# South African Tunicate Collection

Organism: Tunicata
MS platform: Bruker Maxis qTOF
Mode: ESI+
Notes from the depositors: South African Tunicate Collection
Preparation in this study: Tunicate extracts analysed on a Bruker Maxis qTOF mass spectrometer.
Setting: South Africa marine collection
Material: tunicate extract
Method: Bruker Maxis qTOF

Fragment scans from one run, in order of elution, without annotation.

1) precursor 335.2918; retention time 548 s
333.1679 1000
333.2765 287
335.2925 281
333.2086 166
316.2302 148
333.2366 140
135.1185 130
191.1841 122
178.1567 120
133.1078 118
278.2172 118
213.0867 116
313.2157 114
277.2025 106

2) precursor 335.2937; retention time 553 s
333.1682 1000
335.2909 413
333.2769 304
333.3127 129
333.2384 109
293.1782 102
194.0492 97
169.1654 96
223.2043 86
149.0585 83
249.1207 80
277.1085 79
297.2184 73
319.3018 73

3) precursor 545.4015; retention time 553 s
545.4016 1000
273.2159 189
531.2731 133
331.3047 130
263.2333 114
324.2935 109
282.2864 108
311.2539 102
298.2507 99
287.2338 98
267.2338 96
295.2079 89
296.6893 87
119.0868 85

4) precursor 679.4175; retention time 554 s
679.4172 1000
184.0721 141
421.2509 126
185.0849 105
353.2750 86
337.1075 83
219.1798 79
542.9177 75
497.4499 68
401.1151 66
402.2471 64
238.1247 62
575.4536 62
324.1855 61

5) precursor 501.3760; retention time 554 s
501.3772 1000
251.2380 570
249.2198 300
252.2403 137
237.2227 125
125.0936 108
274.2264 103
251.2017 98
208.9613 91
233.0875 86
267.2314 83
499.2928 83
491.3578 78
499.4006 68

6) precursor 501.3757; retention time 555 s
251.2383 1000
501.3784 242
252.2415 194
107.0837 64
181.1591 61
361.2765 49
223.2053 40
249.2202 37
125.0965 33
498.3964 31

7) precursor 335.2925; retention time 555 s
333.1660 1000
335.2898 651
333.2759 203
159.1223 118
319.9957 115
135.1232 111
333.2314 105
265.2035 102
274.2243 102
147.1159 98
333.3391 92
315.2643 82
107.0861 79
319.2982 77

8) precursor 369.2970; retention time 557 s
369.2969 1000
184.0703 296
122.0536 131
149.1289 117
367.2159 111
349.3087 95
367.1772 92
163.1437 83
251.2355 74
192.1725 73
303.3180 73
367.2875 56

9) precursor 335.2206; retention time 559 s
335.2198 1000
333.1685 439
333.2780 289
168.0325 75
205.1966 74
277.2156 62
111.1136 50
192.1776 47
332.7430 42
274.2202 41
293.1655 41
291.2737 40
315.2308 40
278.2538 38

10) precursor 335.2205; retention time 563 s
335.2194 1000
333.1670 208
149.0248 82
301.2209 55
95.0835 54
119.0836 52
159.1145 51
274.2285 50
224.1284 48
140.1084 48
223.0931 46
138.1340 41
105.0721 38
305.2868 38

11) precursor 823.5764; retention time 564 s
184.0742 1000
823.5726 710
821.6694 156
806.6332 114
185.0769 106
168.1037 83
542.3303 66
161.1404 59
335.2282 55
489.0947 53
645.6108 53
466.4263 51
337.1029 47
509.3170 45

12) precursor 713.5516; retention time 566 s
184.0736 1000
713.5500 300
168.0791 167
185.0774 162
325.2756 124
700.7664 90
149.0244 84
668.3408 84
114.0700 83
337.2696 75
519.2448 75
124.9976 69
150.0705 62
575.4977 60

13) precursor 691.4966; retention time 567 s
691.4955 1000
184.0740 111
337.1037 86
688.5324 74
379.2110 70
656.6035 65
606.4059 58
81.0662 53
313.2718 52
592.4898 52
605.4343 49
547.5161 46
413.2714 46
251.0658 40

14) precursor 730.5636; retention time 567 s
184.0738 1000
730.5652 405
185.0778 233
168.0763 229
419.2900 208
337.1017 154
571.8805 152
418.2891 139
728.5251 122
592.5479 107
325.2740 98
586.5569 96
311.2978 94
333.1638 86

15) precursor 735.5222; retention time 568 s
184.0746 1000
735.5206 762
124.9987 75
168.0774 43
418.2897 42

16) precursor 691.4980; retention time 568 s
691.4951 1000
184.0761 181
338.1034 95
311.2537 78
688.5073 77
689.4494 76
689.5623 64
109.0954 62
547.5063 61
326.2763 60
443.7878 59
337.1006 43
688.3864 43

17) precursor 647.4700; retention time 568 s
647.4705 1000
337.1031 176
333.1698 117
335.2097 62
644.4787 62
562.3129 61
480.7809 58
201.1465 57
380.8712 55
645.5036 42
645.4216 39
334.1741 38
632.4519 38

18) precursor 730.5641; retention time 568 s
184.0731 1000
730.5676 500
728.5446 127
185.0776 102
152.9242 95
587.5359 84
728.6098 80
334.2455 79
355.1118 76
239.1410 74
264.2689 62
251.2421 61
337.1191 60
367.2542 54

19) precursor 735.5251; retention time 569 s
184.0737 1000
735.5212 500
125.0016 62
480.3073 58
339.2902 54
185.0808 51
369.1456 48
733.5522 43
370.1540 41
585.3126 40
144.0649 36
448.7877 36
732.5618 35
168.0764 35

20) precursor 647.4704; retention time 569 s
647.4699 1000
337.1051 159
333.1613 59
133.0686 53
634.3714 49
293.2764 48
645.4266 47
338.1084 46
341.2002 46
184.0792 40
627.4976 39
504.4995 37
365.2289 35
339.2448 34

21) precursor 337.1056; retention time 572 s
337.1048 1000
335.2957 78
221.1153 70
335.1810 53
293.1730 52
171.0614 51
317.2883 37
335.2280 35

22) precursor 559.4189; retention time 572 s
559.4181 1000
557.3739 80
287.2321 78
394.7314 60
166.0931 51
311.2504 47
104.1030 44
251.2278 41
337.1084 41
249.1528 37
159.1064 36

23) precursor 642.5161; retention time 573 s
642.5159 1000
625.4827 421
337.1112 366
374.7408 285
484.9331 276
415.2475 235
640.3983 177
640.5223 177

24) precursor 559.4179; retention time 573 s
559.4191 1000
184.0704 88
273.2149 53
146.9196 51
334.1703 51
498.3292 50
114.9531 45
171.0882 38
325.2797 37
557.3778 35
223.0888 33
317.1825 31

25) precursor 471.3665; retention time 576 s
471.3642 1000
331.2541 114
237.2215 109
312.2231 70
469.3233 57
142.0295 56
413.2598 51
469.3594 51
184.0709 49

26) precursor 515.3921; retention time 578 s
515.3923 1000
202.1255 51
456.3118 48
287.2330 43
203.1261 42
266.2520 42
265.2527 41
348.2054 28
383.2313 28
193.0939 26
156.1135 26
184.0762 25
217.0911 25
351.7362 25

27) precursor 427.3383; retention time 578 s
427.3371 1000
197.1373 72
161.1254 67
409.2974 64
400.2587 53
191.1042 53
185.0576 49
283.2385 48
325.2107 48
425.3082 46
425.3434 42
367.3380 40
149.9738 37

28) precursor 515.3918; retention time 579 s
515.3902 1000
239.2370 178
257.2457 123
184.0723 82
251.2437 79
265.2534 79
240.2404 59
389.8661 59
392.7576 57
513.7631 57
513.3361 56
280.2637 54
263.2438 52
388.7634 51

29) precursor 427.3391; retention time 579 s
427.3385 1000
267.1660 93
147.1190 72
115.0596 70
205.1546 70
315.1996 69
99.0273 68
425.2934 68
323.7736 67
185.1368 62
213.1343 62
173.0932 52
367.3060 50
391.3326 43

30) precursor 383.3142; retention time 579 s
383.3123 1000
184.0723 88
161.1327 65
203.1427 65
341.2488 61
168.0768 56
144.0756 52
349.2662 51
195.1822 49
301.2014 48
271.2005 47
365.3119 46
368.2895 46
311.2522 44

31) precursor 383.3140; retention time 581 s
383.3129 1000
381.2611 102
338.3411 96
184.0735 82
365.3065 82
381.3127 76
366.3221 68
149.1310 63
223.1040 61
191.0957 60
320.2761 57
223.1499 49
363.2969 49
257.2245 47

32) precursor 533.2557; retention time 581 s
533.2538 1000
515.2429 332
516.2518 263
435.2512 204
250.1799 164
531.3713 153
500.2161 150
447.2054 117
473.2428 117
189.0967 107
251.1741 102
530.4069 96
506.2622 90
505.2622 89

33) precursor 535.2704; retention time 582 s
535.2692 1000
533.2550 454
515.2413 168
507.2762 150
435.2533 146
447.2149 108
500.2195 96
434.2415 94
516.2421 65
533.3732 64
487.2570 62
505.2580 61
461.2365 49
508.2812 49

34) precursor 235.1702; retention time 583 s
235.1685 1000
139.1107 417
233.0768 379
141.1226 362
179.1093 345
111.0790 311
107.0857 289
83.9658 281
153.1016 260
121.0691 255
123.0830 217
109.1023 213
233.1534 187
125.0982 162

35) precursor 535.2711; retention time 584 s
535.2723 1000
507.2764 167
435.2530 156
447.2224 155
533.2547 138
489.2702 104
184.0742 97
434.2466 75
282.2734 71
433.1955 68
448.2563 64
419.1884 61
247.0389 57
508.2744 57

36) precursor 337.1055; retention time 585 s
337.1058 1000
335.1717 83
335.2548 65
321.3144 62
335.2940 61
214.1329 44
136.1236 43
319.2931 36
279.2797 33
123.1160 31
317.2850 31
137.1277 30
335.2067 28

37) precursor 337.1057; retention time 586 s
337.1059 1000
335.1905 116
334.1678 112
293.1725 82
319.2976 82
335.2949 80
321.3118 77
101.0743 64
224.2077 63
165.1235 61
181.1207 59
265.2196 59
317.2744 54
238.1317 53

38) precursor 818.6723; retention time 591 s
184.0737 1000
656.6161 101
657.6191 69
185.0740 68
563.4921 45
620.5760 43
168.0727 42
815.2089 36
124.9998 36
638.6033 34
396.2620 33
816.6255 33

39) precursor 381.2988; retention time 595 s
381.2991 1000
184.0727 96
168.0752 41
363.3047 37
364.3347 28
75.9373 27
146.0938 22
365.2991 22
209.1335 19
133.1050 18
109.0972 18

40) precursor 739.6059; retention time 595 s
184.0744 1000
381.2983 793
382.2994 336
385.2340 237
597.4897 96
737.5760 69
558.4250 67
185.0772 63
736.5992 52
143.0951 52
378.3380 51
152.0747 45
245.2322 42
125.0005 38

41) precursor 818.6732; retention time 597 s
184.0736 1000
656.6163 193
185.0770 115
816.6154 63
657.6182 57
638.5977 56
300.2878 49
124.9982 47
815.6215 40
818.6685 39
168.0806 37
173.0572 36

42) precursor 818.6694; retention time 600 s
184.0733 1000
656.6230 133
657.6249 68
185.0766 66
124.9967 46
633.5729 45
816.6146 45
815.6299 42
620.5870 40
816.5201 40
818.6722 40
640.6179 40
611.5338 37
638.5943 33

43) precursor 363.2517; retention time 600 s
363.2523 1000
149.0254 472
184.0745 310
167.0312 97
168.0780 95
361.3054 94
150.0277 93
361.1992 84
251.1201 76
213.8712 66
264.2642 56
361.2399 50
169.0855 47
247.1332 47

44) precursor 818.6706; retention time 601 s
184.0733 1000
656.6208 179
657.6240 96
300.2926 73
185.0747 61
282.2823 58
265.2503 42
638.6069 40
816.5892 40
186.0721 39
264.2683 37
632.5562 36
815.6270 36
168.0733 35

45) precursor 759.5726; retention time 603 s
184.0732 1000
168.0787 608
759.5789 391
185.0769 122
338.2724 95
337.1687 74
740.5402 74
133.1032 68
150.0713 68
333.1673 66
501.3056 57
341.3091 56
648.4423 55
757.5854 50

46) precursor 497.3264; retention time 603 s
497.3281 1000
495.3687 81
495.2578 56
495.2780 54

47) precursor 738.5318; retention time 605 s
184.0740 1000
597.4924 177
185.0757 174
736.5197 133
598.4896 132
738.5413 120
268.1221 100
314.2778 93
311.2508 91
339.2868 87
736.4647 84
361.2703 76
734.6249 76
381.3081 74

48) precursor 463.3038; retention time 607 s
463.3033 1000
95.0875 46
194.0519 45
353.1909 31
351.1722 30
461.3010 28

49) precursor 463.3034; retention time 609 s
463.3051 1000
351.1835 58
461.3521 50
359.2957 48
107.0939 45
185.0602 42
194.0494 38
133.1027 34
259.2404 32

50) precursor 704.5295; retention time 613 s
528.5014 1000
184.0720 486
510.4846 429
511.4890 266
529.5013 236
270.2785 233
252.2685 222
704.5223 178
701.4029 148
258.2484 134
702.5452 123
240.2701 111
253.2689 100
702.4991 95

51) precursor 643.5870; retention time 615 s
585.3904 1000
280.1563 925
337.1057 761
584.3957 678
333.1754 661
640.4390 661
474.8089 653
391.3038 628
334.1712 620
532.2838 603
262.2515 595
229.1452 496
372.2697 496
234.1799 479

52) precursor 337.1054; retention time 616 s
337.1033 1000
335.2832 84
335.1734 82
111.0465 71
229.0128 66
210.1445 59
293.1731 59
107.0873 50
334.2911 41

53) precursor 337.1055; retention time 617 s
337.1050 1000
335.2922 195
335.1915 123
279.2737 93
335.2226 91
302.3034 78
192.0820 74
319.0934 74
319.1707 67
282.2822 62
321.3190 53
238.2181 47

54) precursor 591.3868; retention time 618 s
591.3879 1000
449.3995 271
450.4088 138
357.3489 89
588.3808 82
151.1177 79
184.0800 75
321.2036 71
479.2567 71
480.2642 71
145.1009 70
310.3214 69
418.7271 69
301.1477 67

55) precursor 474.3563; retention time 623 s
474.3539 1000
153.0564 627
125.0593 212
171.0659 208
172.0664 152
305.1769 144
135.0498 104
107.0531 101
472.3365 91
283.1909 84
271.3303 77
417.2956 77
243.0569 73
109.1038 72

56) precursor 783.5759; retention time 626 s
393.2975 1000
413.2664 759
184.0749 574
394.3022 404
414.2723 235
781.5538 193
780.5618 153
301.1422 116
502.2953 115
395.2961 89
185.0772 88
189.0162 74
391.2873 57
415.2762 57

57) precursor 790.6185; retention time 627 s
184.0736 1000
790.6181 222
787.6419 48
413.2578 45
104.1051 44
168.0795 42
788.6161 36
787.5355 33
185.0754 31
135.1158 30

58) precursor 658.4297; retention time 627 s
658.4285 1000
598.4065 252
486.2809 241
538.3906 209
292.1518 199
219.1383 188
426.2646 185
265.1463 180
274.1449 180
374.1615 159
599.4084 157
228.1353 146
256.1367 109
246.1491 107

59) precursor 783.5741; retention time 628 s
413.2662 1000
393.2968 961
391.2816 439
394.3022 341
414.2689 292
184.0732 272
392.2859 125
781.5555 105
415.2688 104
301.1403 72
395.3049 71
281.1820 52
780.5603 50
361.2751 46

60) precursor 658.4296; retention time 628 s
658.4279 1000
274.1409 136
598.4109 100
228.1367 100
486.2857 97
246.1542 89
413.2645 78
292.1546 77
488.2940 72
147.0796 70
487.2761 69
314.1335 61
271.1888 59
230.1472 57
